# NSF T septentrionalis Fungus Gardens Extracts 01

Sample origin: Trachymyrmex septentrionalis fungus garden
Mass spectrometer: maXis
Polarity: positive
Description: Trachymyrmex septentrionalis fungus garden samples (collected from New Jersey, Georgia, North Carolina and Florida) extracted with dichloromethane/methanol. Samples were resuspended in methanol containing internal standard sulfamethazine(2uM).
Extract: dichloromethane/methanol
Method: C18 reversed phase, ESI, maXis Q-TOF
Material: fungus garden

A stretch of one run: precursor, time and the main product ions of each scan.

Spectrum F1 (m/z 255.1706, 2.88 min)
[196.1312, 100]|[213.1629, 62]|[197.1344, 19]|[183.0689, 7]|[209.1044, 6]|[193.1376, 6]|[182.1130, 6]|[195.1201, 6]|[239.1127, 5]|[180.1020, 5]|[209.0288, 5]|[196.0876, 5]|[252.9414, 4]|[233.1761, 4]|[196.0745, 4]

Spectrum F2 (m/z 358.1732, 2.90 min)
[358.1773, 100]|[321.0927, 15]|[209.0881, 14]|[316.0841, 12]|[313.1119, 12]|[226.1174, 11]|[322.1595, 11]|[340.1844, 11]|[203.1427, 10]|[233.0660, 10]|[278.1108, 9]|[295.1252, 9]|[298.1126, 9]|[212.1467, 9]|[201.1284, 9]|[321.1382, 9]|[289.1077, 8]|[275.0975, 8]|[307.1209, 7]|[331.2270, 7]|[308.1316, 7]|[290.9960, 7]|[222.0971, 4]

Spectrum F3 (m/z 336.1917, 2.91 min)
[193.1311, 100]|[194.1343, 65]|[179.1172, 51]|[238.1531, 44]|[233.1313, 40]|[211.1456, 39]|[209.1322, 37]|[318.1817, 36]|[336.1918, 34]|[192.0980, 22]|[209.8170, 21]|[275.1754, 21]|[175.0990, 20]|[285.1211, 20]|[181.0746, 19]|[239.1558, 19]|[181.1333, 19]|[234.1096, 19]|[208.1236, 18]|[216.0819, 18]|[266.1652, 16]|[243.0019, 16]|[235.1118, 15]|[234.1269, 15]|[218.0097, 15]|[210.9299, 15]|[278.0950, 14]|[293.1147, 14]|[251.1459, 14]|[221.1708, 14]|[228.0540, 14]|[247.0583, 14]|[232.1575, 14]|[318.0914, 14]|[272.1519, 14]|[311.1202, 14]

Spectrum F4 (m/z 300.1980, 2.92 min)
[283.1067, 100]|[193.1330, 78]|[202.1061, 66]|[216.1224, 65]|[211.0851, 29]|[211.1469, 27]|[257.1454, 22]|[213.1618, 22]|[284.1154, 22]|[271.1674, 19]|[219.0730, 16]|[246.1478, 14]|[201.1264, 14]|[236.1818, 13]|[209.1402, 12]|[209.0636, 12]|[290.0526, 12]|[181.0632, 11]|[203.1045, 11]|[179.0591, 11]|[287.0961, 10]|[267.1527, 10]|[223.0881, 10]|[240.0666, 10]|[235.1474, 10]|[266.1230, 9]|[228.1426, 9]|[264.1082, 9]|[276.1635, 9]|[239.0726, 9]|[245.1481, 9]|[250.0904, 9]|[259.1522, 9]|[264.0699, 9]|[298.2169, 9]|[200.0929, 9]

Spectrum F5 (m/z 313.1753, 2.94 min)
[193.1320, 100]|[188.1291, 12]|[211.1478, 10]|[212.1738, 8]|[245.1049, 8]|[179.1115, 8]|[210.0571, 8]|[211.0862, 8]|[177.1197, 8]|[207.1494, 8]|[213.1550, 8]|[253.1566, 8]|[283.1134, 8]|[191.1588, 7]|[257.0518, 7]|[297.1434, 7]|[241.1283, 7]|[249.1858, 7]|[296.2201, 7]|[258.1623, 6]|[283.0214, 6]|[311.0993, 6]|[200.0914, 6]|[180.1316, 6]|[297.0898, 6]|[207.1109, 6]|[295.1965, 6]|[280.1822, 6]|[190.9664, 5]|[208.0678, 5]|[236.1120, 5]|[309.1778, 5]|[303.1179, 4]|[292.1753, 4]

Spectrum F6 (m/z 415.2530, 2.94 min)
[216.1232, 100]|[255.0655, 54]|[199.0870, 19]|[211.1401, 15]|[205.0422, 14]|[303.1271, 14]|[323.0710, 13]|[210.1099, 13]|[255.0962, 13]|[221.1003, 13]|[236.2152, 13]|[202.1085, 12]|[382.1540, 12]|[214.1342, 12]|[301.0923, 12]|[388.1650, 11]|[222.1207, 11]|[302.0891, 11]|[288.1346, 10]|[337.1530, 10]|[376.1268, 10]|[199.0487, 10]|[269.1004, 10]|[395.1767, 10]|[203.1078, 9]|[226.0746, 9]|[186.0528, 9]|[301.1216, 9]|[327.1725, 9]|[230.0783, 9]|[207.1126, 9]|[214.0700, 9]|[285.2265, 9]|[221.1788, 9]|[253.0287, 8]|[355.1292, 8]

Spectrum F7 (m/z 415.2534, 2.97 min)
[255.0681, 100]|[202.1071, 39]|[216.1277, 14]|[284.1585, 13]|[228.1303, 12]|[188.1274, 11]|[248.1299, 11]|[326.1329, 10]|[211.1074, 10]|[207.0529, 10]|[222.0987, 10]|[270.0620, 9]|[324.0756, 9]|[195.1170, 9]|[400.1790, 9]|[353.0323, 9]|[214.0575, 8]|[208.0019, 8]|[214.1178, 8]|[175.0827, 8]|[215.0639, 8]|[290.6812, 8]|[285.1132, 8]|[285.2008, 8]|[368.2184, 8]|[325.1407, 7]|[234.1372, 7]|[338.0978, 7]|[227.1141, 7]|[336.1434, 7]|[264.1203, 7]|[335.2065, 7]|[185.1268, 7]|[298.1487, 6]|[309.1495, 6]|[183.1513, 6]

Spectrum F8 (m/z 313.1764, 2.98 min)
[207.1500, 100]|[193.1345, 60]|[180.1395, 22]|[208.1514, 12]|[225.1639, 10]|[211.1406, 8]|[271.1653, 8]|[176.1050, 6]|[192.0641, 5]|[295.0646, 5]|[233.2215, 5]|[251.2083, 5]|[196.0377, 5]|[298.1487, 4]|[177.0635, 4]|[188.0704, 4]|[193.1676, 4]

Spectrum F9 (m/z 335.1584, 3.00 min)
[335.1556, 100]|[233.1274, 65]|[248.1444, 37]|[193.1350, 33]|[248.1235, 33]|[301.0885, 25]|[247.1425, 23]|[209.1304, 22]|[234.1096, 21]|[249.1336, 21]|[223.1265, 20]|[300.1757, 19]|[235.1114, 19]|[248.0860, 17]|[279.1279, 15]|[300.1378, 15]|[319.0974, 15]|[209.1530, 14]|[249.0584, 14]|[207.1138, 13]|[293.1504, 13]|[181.1340, 12]|[260.1499, 12]|[261.0484, 12]|[223.0554, 11]|[220.1436, 10]|[283.0721, 10]|[234.1438, 10]|[297.2197, 9]|[329.1190, 9]|[211.1510, 9]|[309.0828, 9]|[238.1907, 8]|[256.0968, 8]|[266.1352, 8]|[212.1676, 8]

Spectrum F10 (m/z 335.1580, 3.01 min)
[247.1401, 100]|[335.1586, 80]|[233.1253, 75]|[248.1344, 41]|[234.1089, 36]|[193.1337, 30]|[319.1026, 26]|[209.1312, 18]|[191.1176, 18]|[249.1299, 16]|[235.1142, 16]|[289.1542, 16]|[279.1384, 12]|[317.0568, 12]|[282.1687, 12]|[300.1635, 12]|[181.1336, 11]|[179.1180, 9]|[232.1294, 9]|[178.0211, 9]|[238.1510, 9]|[221.0842, 8]|[225.1970, 8]|[238.1754, 8]|[179.1551, 8]|[208.1133, 8]|[280.1573, 8]|[210.1355, 7]|[299.0381, 7]|[192.1230, 7]|[306.0336, 7]|[237.1301, 7]|[241.1479, 7]|[240.1397, 7]|[283.0740, 7]|[204.0241, 7]

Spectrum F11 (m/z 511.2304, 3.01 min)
[267.1071, 100]|[199.1471, 31]|[340.1453, 23]|[216.0859, 20]|[268.1197, 18]|[431.1891, 18]|[389.1628, 18]|[274.0786, 18]|[322.2138, 17]|[245.2486, 16]|[210.1131, 16]|[208.1061, 15]|[326.1902, 15]|[217.0924, 15]|[378.1913, 15]|[336.1717, 14]|[382.1903, 14]|[280.1942, 14]|[309.1339, 14]|[230.1019, 13]|[335.1416, 13]|[433.9470, 13]|[497.1342, 13]|[226.1521, 13]|[350.1826, 13]|[341.1555, 13]|[299.0549, 12]|[446.9889, 12]|[268.0876, 12]|[315.1198, 12]|[411.2196, 12]|[265.1310, 12]|[282.1095, 12]|[369.1470, 12]|[301.1718, 11]|[281.1995, 11]

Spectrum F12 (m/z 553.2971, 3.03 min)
[230.1138, 100]|[213.0878, 33]|[213.1212, 26]|[459.2292, 21]|[197.1279, 20]|[231.1167, 17]|[307.1270, 16]|[335.1561, 14]|[448.3002, 14]|[551.2243, 12]|[232.1064, 11]|[339.0330, 11]|[295.1747, 11]|[319.2052, 11]|[338.1290, 10]|[369.1880, 10]|[401.1700, 10]|[510.1672, 10]|[221.1193, 9]|[460.2256, 9]|[362.6665, 9]|[299.0756, 9]|[446.1748, 9]|[217.1350, 9]|[390.1191, 9]|[266.0780, 9]|[446.2386, 9]|[235.1196, 9]|[253.0175, 9]|[308.0748, 9]|[535.3320, 9]|[263.1424, 8]|[316.1641, 8]|[342.1480, 8]|[292.1650, 8]|[314.2102, 8]

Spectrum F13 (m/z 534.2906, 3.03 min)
[213.1248, 100]|[335.1581, 40]|[245.1237, 14]|[214.1361, 12]|[229.1204, 12]|[277.1017, 11]|[246.1318, 10]|[215.1298, 10]|[393.1756, 9]|[309.0399, 9]|[280.1191, 9]|[378.2100, 9]|[193.1322, 8]|[282.1969, 8]|[188.0708, 8]|[202.1240, 8]|[277.1408, 8]|[305.0503, 8]|[192.0312, 8]|[355.2021, 8]|[380.1584, 8]|[435.2547, 7]|[239.0922, 7]|[360.1171, 7]|[258.0697, 6]|[337.2018, 6]|[199.1425, 6]|[309.2180, 6]|[493.2315, 6]|[231.1252, 6]|[532.2526, 6]|[235.1037, 6]|[217.1220, 6]|[391.2274, 6]|[276.0809, 5]|[395.9973, 5]

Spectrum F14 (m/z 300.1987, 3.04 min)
[202.1078, 100]|[193.1316, 58]|[216.1210, 57]|[242.1380, 50]|[283.1100, 44]|[239.0912, 34]|[203.1124, 32]|[228.1715, 29]|[217.1316, 23]|[194.1349, 22]|[248.1198, 19]|[213.0200, 18]|[298.3019, 18]|[285.1158, 16]|[286.0890, 16]|[227.1057, 16]|[177.0905, 15]|[292.1140, 15]|[232.1324, 15]|[194.1574, 14]|[284.2028, 14]|[257.1120, 14]|[217.0384, 13]|[245.1216, 13]|[228.2086, 13]|[240.0848, 13]|[238.1018, 13]|[212.1417, 13]|[211.1503, 13]|[194.0785, 12]|[216.1892, 12]|[227.1762, 12]|[241.1467, 12]|[201.1081, 11]|[238.1732, 11]|[183.0896, 10]

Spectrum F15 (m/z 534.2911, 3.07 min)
[213.1244, 100]|[335.1552, 14]|[214.1247, 12]|[245.1338, 6]|[183.1512, 5]|[209.0926, 5]|[211.1458, 5]

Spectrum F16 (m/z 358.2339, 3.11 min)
[189.1220, 100]|[190.1253, 43]|[183.1464, 27]|[213.1262, 26]|[170.0598, 25]|[329.1747, 21]|[201.1282, 20]|[332.1681, 20]|[278.0227, 19]|[295.1441, 19]|[199.0829, 18]|[240.1078, 18]|[341.2336, 16]|[242.8706, 15]|[195.0989, 15]|[218.1330, 15]|[288.1197, 15]|[238.1554, 14]|[266.9709, 14]|[280.0292, 14]|[309.0587, 14]|[325.0708, 14]|[297.0736, 13]|[328.1604, 13]|[284.1551, 13]|[303.1029, 13]|[171.1137, 12]|[217.1400, 12]|[245.1434, 12]|[331.1866, 12]|[227.9304, 11]|[188.0692, 11]|[261.1617, 11]|[271.1949, 11]|[309.1354, 11]|[198.0625, 11]

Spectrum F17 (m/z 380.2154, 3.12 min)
[292.1985, 100]|[380.2162, 68]|[293.1942, 19]|[338.2141, 8]|[319.1072, 7]|[337.1951, 6]|[362.2056, 6]|[197.0941, 5]|[192.1003, 5]|[210.1137, 5]|[203.1171, 4]|[235.1094, 4]|[342.1408, 4]|[307.1452, 4]

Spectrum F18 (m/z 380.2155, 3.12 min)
[292.1996, 100]|[380.2147, 50]|[293.1851, 31]|[338.2058, 7]|[334.2090, 6]|[339.2042, 6]

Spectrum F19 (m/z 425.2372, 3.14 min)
[215.1381, 100]|[224.0926, 19]|[216.1477, 18]|[209.1266, 18]|[264.1464, 17]|[291.0854, 16]|[422.2513, 16]|[309.1508, 15]|[362.2541, 14]|[306.1344, 13]|[215.1665, 13]|[252.0527, 13]|[179.0842, 13]|[181.1328, 13]|[209.1603, 12]|[387.2811, 12]|[328.0789, 11]|[322.1078, 11]|[407.1389, 11]|[267.1888, 10]|[295.0772, 10]|[213.1263, 10]|[183.1101, 10]|[346.1234, 10]|[209.0911, 10]|[379.2846, 10]|[223.1413, 10]|[363.1467, 10]|[265.1192, 10]|[347.1340, 10]|[197.1074, 10]|[223.0719, 9]|[331.1190, 9]|[280.1420, 9]|[343.1135, 9]|[346.2183, 9]

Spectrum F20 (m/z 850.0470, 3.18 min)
[808.0013, 100]|[556.2783, 29]|[572.2334, 22]|[557.2714, 21]|[294.1458, 13]|[431.0683, 13]|[594.2172, 12]|[336.1166, 11]|[457.6832, 11]|[204.9654, 11]|[264.1048, 10]|[523.2530, 10]|[518.5125, 10]|[262.0699, 10]|[699.2018, 10]|[442.6871, 10]|[652.2775, 10]|[809.0038, 10]|[267.1136, 9]|[424.1671, 8]|[810.0083, 8]|[430.1198, 8]|[350.1367, 8]|[573.2313, 8]|[528.0906, 7]|[602.1510, 7]|[694.7540, 7]|[245.1218, 7]|[676.1317, 7]|[462.1979, 7]|[664.1818, 7]|[687.2764, 7]|[411.1671, 7]|[435.1190, 7]|[553.1503, 7]|[590.2473, 7]

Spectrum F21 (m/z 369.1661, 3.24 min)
[185.0716, 100]|[198.0543, 46]|[203.0850, 23]|[238.1082, 21]|[237.1002, 21]|[246.0755, 18]|[186.0662, 16]|[214.1082, 14]|[199.0571, 13]|[225.1636, 11]|[339.2415, 11]|[199.0860, 10]|[216.0694, 10]|[187.0583, 10]|[209.1309, 10]|[227.0781, 10]|[273.1231, 8]|[196.0926, 8]|[350.2198, 8]|[199.9728, 8]|[228.0858, 7]|[232.1113, 7]|[322.2245, 6]|[229.0843, 6]|[367.2394, 6]|[323.1883, 6]|[362.1394, 6]|[207.0906, 6]|[235.1923, 6]|[197.0650, 6]|[349.1663, 6]|[228.0675, 5]|[237.1620, 5]|[318.1982, 5]|[189.0996, 5]|[216.1156, 5]

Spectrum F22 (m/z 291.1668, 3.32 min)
[291.1652, 100]|[262.1327, 19]|[214.1087, 14]|[289.1628, 13]|[188.1480, 12]|[234.0697, 12]|[278.1151, 12]|[207.0281, 11]|[277.0854, 11]|[264.0948, 11]|[275.0837, 10]|[281.1036, 10]|[241.1516, 10]|[266.9849, 9]|[276.1372, 9]|[272.9285, 8]|[171.0969, 8]|[283.0495, 8]|[239.1128, 8]|[236.0429, 8]|[250.0909, 7]|[255.1784, 7]|[262.2002, 7]|[289.2163, 7]|[272.0815, 6]|[274.1017, 6]|[289.0173, 3]

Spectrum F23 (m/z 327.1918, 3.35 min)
[193.1335, 100]|[207.1507, 87]|[190.1266, 37]|[304.0936, 25]|[194.1433, 22]|[285.1813, 21]|[182.1413, 20]|[197.1153, 18]|[168.9795, 17]|[257.1339, 16]|[181.1382, 16]|[211.1457, 16]|[179.0936, 16]|[180.1409, 16]|[249.0829, 14]|[289.0551, 14]|[300.1036, 14]|[209.1023, 14]|[239.0722, 13]|[241.0219, 12]|[267.1088, 12]|[271.1646, 11]|[233.1507, 11]|[180.1581, 11]|[308.2439, 11]|[225.1616, 11]|[237.0980, 11]|[208.1538, 10]|[227.0778, 10]|[311.1596, 10]|[280.1184, 10]|[176.1114, 10]|[185.1586, 10]|[263.1822, 9]|[295.1644, 9]|[211.0904, 7]

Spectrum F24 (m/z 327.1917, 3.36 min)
[207.1493, 100]|[193.1314, 83]|[194.1363, 22]|[190.1266, 17]|[211.1443, 17]|[271.1665, 16]|[210.1183, 12]|[257.1854, 12]|[208.1506, 11]|[225.1607, 11]|[270.0696, 11]|[193.1635, 10]|[233.0897, 10]|[221.0917, 9]|[181.1424, 9]|[194.2160, 9]|[249.1301, 9]|[204.1063, 9]|[191.1264, 9]|[176.1253, 8]|[210.1495, 8]|[267.1448, 8]|[177.1093, 7]|[165.0996, 7]|[202.1085, 7]|[217.0962, 7]|[263.1697, 7]|[227.1674, 6]|[265.1570, 6]|[192.1344, 6]|[229.1506, 6]|[179.1069, 6]|[197.1308, 6]|[227.0501, 6]|[325.2439, 6]|[284.0642, 6]

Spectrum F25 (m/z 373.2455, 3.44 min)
[373.2471, 100]|[292.2010, 87]|[175.1188, 27]|[314.1950, 18]|[296.1897, 17]|[320.1962, 16]|[189.1232, 16]|[198.1491, 10]|[219.1245, 10]|[309.1494, 9]|[293.2026, 9]|[294.2240, 9]|[342.1224, 8]|[213.1031, 8]|[218.1413, 8]|[228.1266, 8]|[230.1015, 8]|[216.1603, 8]|[247.0958, 8]|[204.1241, 7]|[221.1590, 7]|[338.2073, 7]|[311.2086, 7]|[204.1404, 6]|[252.0846, 6]|[207.0793, 6]|[275.1913, 6]|[268.1859, 6]|[211.1371, 6]|[328.1821, 6]|[371.2316, 6]|[239.1445, 6]|[256.9986, 6]|[197.1055, 5]|[234.1861, 5]|[261.1176, 5]

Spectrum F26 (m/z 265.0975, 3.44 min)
[206.0855, 100]|[247.0844, 95]|[265.0986, 82]|[248.0919, 29]|[219.0970, 20]|[208.0944, 16]|[183.1473, 11]|[220.0970, 10]|[218.0858, 10]|[235.1230, 9]|[249.1207, 9]|[221.9830, 8]|[207.0858, 7]|[221.1846, 7]|[211.0941, 7]|[180.9599, 6]|[238.0450, 6]|[238.1653, 6]

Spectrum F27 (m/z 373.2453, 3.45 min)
[373.2450, 100]|[292.2052, 89]|[356.2194, 41]|[320.2018, 29]|[189.1211, 27]|[293.2047, 26]|[310.2122, 24]|[175.1152, 23]|[300.1078, 19]|[217.1428, 19]|[268.1897, 14]|[277.0958, 13]|[220.1701, 12]|[228.1193, 12]|[345.0955, 12]|[276.1220, 11]|[220.0862, 10]|[296.1833, 10]|[199.1299, 10]|[195.0889, 10]|[367.1924, 10]|[246.1106, 9]|[337.1338, 9]|[264.2074, 9]|[242.1564, 9]|[314.2304, 8]|[210.1053, 8]|[227.0858, 8]|[278.1009, 8]|[235.1188, 8]|[216.1175, 8]|[288.2078, 8]|[333.1473, 8]|[223.0683, 7]|[295.1990, 7]|[252.1862, 7]

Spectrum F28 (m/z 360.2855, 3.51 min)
[258.1718, 100]|[240.1577, 78]|[324.2664, 57]|[337.1723, 54]|[233.0702, 33]|[196.0847, 32]|[341.2483, 31]|[214.1548, 31]|[277.1011, 29]|[324.1330, 22]|[345.1656, 21]|[241.1655, 20]|[244.1243, 19]|[240.1100, 19]|[293.1390, 19]|[217.1351, 18]|[347.0891, 18]|[328.1797, 16]|[177.0980, 16]|[259.1748, 16]|[219.1447, 15]|[269.0346, 15]|[216.1237, 15]|[325.2579, 14]|[260.1540, 14]|[316.1920, 13]|[330.1540, 13]|[203.1117, 12]|[173.1275, 12]|[203.0529, 12]|[217.1094, 12]|[231.0540, 12]|[306.7068, 12]|[349.1804, 12]|[270.0248, 12]|[173.0980, 11]

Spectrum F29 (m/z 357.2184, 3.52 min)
[216.1236, 100]|[202.1076, 76]|[258.1762, 24]|[342.2703, 22]|[325.2244, 14]|[173.0939, 13]|[181.1069, 12]|[241.1295, 12]|[311.1857, 12]|[357.2164, 11]|[227.1777, 11]|[228.1183, 11]|[287.0731, 11]|[324.2198, 11]|[251.0816, 10]|[190.1688, 10]|[324.2614, 10]|[187.0245, 9]|[214.1488, 9]|[210.1479, 9]|[279.1283, 9]|[339.2282, 9]|[225.9851, 9]|[232.1442, 9]|[341.2308, 9]|[298.1952, 9]|[310.1103, 9]|[181.0822, 9]|[318.0532, 9]|[243.0257, 8]|[245.1287, 8]|[340.2096, 8]|[227.1184, 8]|[323.1404, 8]|[218.1382, 7]|[267.1335, 7]

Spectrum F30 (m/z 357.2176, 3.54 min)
[216.1230, 100]|[202.1112, 50]|[324.2134, 34]|[190.1522, 18]|[258.1705, 17]|[228.1339, 17]|[197.1258, 16]|[217.1329, 15]|[279.2383, 14]|[242.1417, 12]|[293.9792, 11]|[355.1812, 11]|[275.2026, 11]|[258.0987, 11]|[287.0387, 11]|[196.1827, 10]|[298.2110, 10]|[173.0174, 10]|[226.9870, 9]|[184.1341, 9]|[214.1594, 9]|[212.1030, 8]|[337.1750, 8]|[218.1321, 8]|[294.1127, 8]|[203.1059, 7]|[295.1917, 7]|[322.2430, 7]|[214.1337, 7]|[342.0989, 7]|[340.2220, 7]|[265.0806, 7]|[175.1242, 7]|[327.0978, 7]|[225.1660, 7]|[240.1525, 7]

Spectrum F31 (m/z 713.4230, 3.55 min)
[216.1223, 100]|[713.4288, 22]|[589.0900, 22]|[314.1837, 21]|[242.1336, 21]|[523.6323, 20]|[357.1321, 20]|[224.1220, 19]|[499.3148, 18]|[318.1604, 18]|[296.2010, 18]|[300.2057, 17]|[282.1347, 17]|[441.9998, 16]|[493.2014, 16]|[367.2695, 16]|[251.1472, 16]|[482.1839, 15]|[492.0791, 15]|[382.1499, 15]|[590.6935, 15]|[183.1499, 15]|[525.3327, 15]|[285.1778, 15]|[691.2542, 14]|[395.1474, 14]|[275.1963, 14]|[481.9523, 14]|[390.9609, 13]|[424.8360, 13]|[324.2211, 13]|[229.1039, 12]|[681.3051, 12]|[312.1918, 12]|[470.2165, 12]|[406.2743, 12]

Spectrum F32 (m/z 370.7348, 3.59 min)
[189.1239, 100]|[214.0573, 68]|[347.1537, 65]|[331.2044, 58]|[322.2050, 57]|[193.1332, 55]|[353.2410, 55]|[170.1398, 52]|[295.1576, 50]|[258.1455, 49]|[313.2242, 49]|[198.1144, 49]|[241.1401, 47]|[280.2038, 46]|[368.2495, 46]|[277.1505, 45]|[303.0581, 45]|[243.1976, 44]|[277.1104, 44]|[338.1510, 44]|[309.1746, 43]|[244.0856, 42]|[312.2368, 42]|[189.1504, 41]|[201.1271, 41]|[215.1905, 39]|[289.2118, 38]|[224.0903, 38]|[284.1129, 36]|[224.1245, 36]|[185.0706, 35]|[180.1143, 35]|[298.0461, 35]|[369.1596, 33]|[169.0976, 33]|[248.1766, 33]

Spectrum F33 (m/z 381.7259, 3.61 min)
[183.1504, 100]|[213.1175, 36]|[237.1580, 28]|[277.0940, 25]|[230.1226, 24]|[184.1514, 23]|[299.1030, 20]|[315.1634, 19]|[335.0949, 19]|[379.2469, 19]|[366.2332, 18]|[225.0876, 17]|[338.1729, 17]|[214.1790, 16]|[277.3202, 16]|[212.0229, 15]|[348.0903, 15]|[297.1084, 15]|[369.0550, 15]|[253.1073, 14]|[231.1437, 14]|[197.1317, 14]|[363.2458, 14]|[248.0913, 14]|[238.0970, 13]|[241.1576, 13]|[224.1242, 13]|[335.1608, 12]|[225.1152, 12]|[250.1263, 12]|[276.1208, 12]|[226.0804, 11]|[251.1167, 11]

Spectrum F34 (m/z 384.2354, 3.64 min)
[205.1315, 100]|[183.1505, 60]|[254.1854, 22]|[253.0499, 13]|[297.1831, 12]|[324.2003, 11]|[186.1105, 11]|[203.1140, 10]|[287.1499, 9]|[276.1129, 9]|[183.1953, 9]|[382.2235, 9]|[207.1467, 9]|[244.0910, 9]|[258.0790, 8]|[294.1187, 8]|[178.1266, 8]|[338.2651, 8]|[201.0787, 7]|[228.9885, 7]|[337.2470, 7]|[350.9897, 7]|[255.1851, 7]|[216.0644, 7]|[320.2534, 7]|[255.0456, 7]|[296.2364, 7]|[305.9199, 7]|[322.1144, 6]|[382.1790, 6]|[202.1428, 6]|[327.1208, 6]|[366.3326, 6]|[300.1969, 6]|[311.1822, 6]|[257.1281, 6]

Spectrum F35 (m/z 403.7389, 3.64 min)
[205.1320, 100]|[368.2422, 56]|[318.2203, 47]|[307.1711, 47]|[277.0975, 45]|[261.1397, 45]|[191.0775, 43]|[212.0991, 37]|[259.1801, 34]|[275.9746, 34]|[235.1245, 33]|[199.1111, 33]|[300.1425, 32]|[363.0721, 32]|[381.1932, 31]|[321.1170, 31]|[239.1258, 29]|[262.1182, 29]|[394.2189, 29]|[284.1335, 27]|[365.1124, 26]|[224.1294, 26]|[309.1886, 26]|[252.2289, 26]|[233.1452, 25]|[391.1892, 25]

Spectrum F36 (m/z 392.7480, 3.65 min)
[312.1640, 100]|[239.1487, 95]|[211.1523, 93]|[211.1143, 90]|[337.0811, 88]|[181.1329, 77]|[384.0974, 75]|[304.1949, 73]|[338.1768, 73]|[286.1847, 71]|[345.9542, 71]|[349.9688, 68]|[240.1291, 66]|[227.1261, 65]|[232.1120, 65]|[222.1203, 62]|[345.1844, 62]|[339.2226, 61]|[201.1571, 60]|[213.1440, 59]|[237.1117, 59]|[177.1149, 57]|[362.1494, 57]|[241.9644, 56]|[377.9900, 55]|[208.0991, 54]|[272.9209, 52]|[323.1659, 52]|[374.2507, 52]|[381.2379, 51]|[201.0865, 50]|[218.1199, 48]|[230.9461, 45]|[300.0837, 44]|[261.0412, 43]|[277.0997, 42]

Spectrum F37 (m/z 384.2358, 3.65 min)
[205.1312, 100]|[183.1498, 60]|[178.1235, 19]|[184.1521, 18]|[268.2014, 14]|[186.1587, 10]|[236.1768, 8]|[215.1034, 8]|[254.1494, 7]|[272.2008, 5]|[213.1199, 5]|[241.1458, 5]|[296.1693, 5]|[343.1505, 5]|[324.2246, 5]|[238.1733, 5]|[258.1037, 5]|[208.0879, 5]|[331.1801, 5]|[335.6776, 5]|[250.1213, 4]|[251.1770, 4]|[296.2299, 4]|[334.7287, 4]|[254.1795, 4]|[338.1995, 4]|[248.1190, 4]|[247.1536, 4]|[283.2044, 4]

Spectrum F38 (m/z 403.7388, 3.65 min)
[194.0566, 100]|[381.6960, 96]|[261.1356, 88]|[358.2132, 76]|[205.1380, 73]|[217.1074, 62]|[321.1378, 61]|[221.1067, 60]|[224.1257, 52]|[276.9868, 52]|[316.6552, 47]|[278.0594, 46]|[381.1969, 46]|[342.1018, 45]|[301.1748, 44]|[233.1664, 42]|[229.1312, 39]|[291.1171, 39]|[287.0741, 38]|[326.1504, 38]|[258.0956, 35]|[319.0946, 34]|[322.2546, 34]|[387.2172, 34]|[275.9994, 34]|[368.9684, 32]|[258.1784, 32]|[285.0653, 31]|[227.1024, 31]|[302.1326, 31]|[282.1496, 30]

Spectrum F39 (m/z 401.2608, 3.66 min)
[282.1185, 100]|[247.0777, 87]|[261.1350, 72]|[370.1850, 60]|[229.1133, 58]|[295.8890, 57]|[383.1320, 56]|[277.1526, 55]|[194.0556, 53]|[221.1373, 52]|[372.1390, 52]|[399.1952, 52]|[349.1000, 51]|[207.1529, 50]|[267.1183, 49]|[381.2075, 49]|[177.0426, 48]|[221.1038, 48]|[237.0275, 48]|[249.1603, 47]|[243.0352, 45]|[195.1506, 45]|[384.2272, 44]|[258.1719, 44]|[202.1524, 42]|[205.1247, 41]|[224.1270, 41]|[343.2016, 40]|[340.9068, 40]|[240.0196, 38]|[295.1059, 38]|[337.0715, 38]|[341.2189, 37]|[202.8424, 37]

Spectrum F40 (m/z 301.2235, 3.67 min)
[242.1790, 100]|[301.2206, 55]|[175.1212, 32]|[284.1953, 30]|[285.1967, 27]|[198.1900, 21]|[243.1767, 18]|[220.1003, 13]|[241.1951, 12]|[196.1769, 11]|[199.1868, 11]|[225.0826, 11]|[253.1144, 11]|[257.1201, 10]|[259.0891, 10]|[255.2577, 10]|[284.2516, 10]|[258.1507, 9]|[211.0485, 9]|[283.1378, 9]|[254.9694, 8]|[203.1032, 8]|[284.0314, 8]|[246.1093, 7]|[280.0440, 7]|[197.0310, 6]|[236.7871, 5]|[242.2761, 4]
